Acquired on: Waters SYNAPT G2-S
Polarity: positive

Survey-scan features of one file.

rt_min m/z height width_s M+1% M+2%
1.05 358.105 5.6e2 20 - -
1.11 143.034 3.0e3 15 - -
1.11 267.077 2.8e3 20 - -
1.11 772.282 2.5e3 12 - -
1.11 181.097 2.5e3 25 - -
1.11 149.022 2.4e3 24 - -
1.11 293.054 2.3e3 16 - -
1.11 303.069 2.1e3 20 - -
1.11 310.101 1.9e3 12 - -
1.11 270.110 1.8e3 28 - -
1.11 198.074 1.6e3 23 - -
1.11 269.160 1.6e3 24 - -
1.11 366.176 1.4e3 28 - -
1.11 281.075 1.3e3 16 - -
1.11 238.093 1.2e3 33 - -
1.11 339.067 9.3e2 24 - -
1.11 406.170 9.1e2 24 - -
1.11 276.181 8.1e2 17 - -
1.11 303.104 6.8e2 16 - -
1.18 245.161 3.2e3 16 - -
1.18 169.097 2.4e3 16 - -
1.18 221.065 2.3e3 25 - -
1.18 345.024 2.1e3 16 - -
1.18 274.165 1.8e3 20 - -
1.18 229.032 1.6e3 45 - -
1.18 300.052 1.6e3 28 - -
1.18 406.095 1.1e3 44 - -
1.18 375.186 7.3e2 28 - -
1.18 263.073 6.3e2 32 - -
1.24 150.055 2.7e3 16 - -
1.24 136.931 2.5e3 40 - -
1.24 237.086 1.0e3 28 - -
1.24 271.041 7.9e2 21 - -
1.32 143.082 2.4e3 16 - -
1.32 256.118 2.1e3 32 - -
1.32 294.104 1.3e3 28 - -
1.32 144.992 7.5e2 16 - -
1.32 309.083 4.9e2 28 - -
1.38 167.032 2.7e3 28 - -
1.38 108.045 2.4e3 16 - -
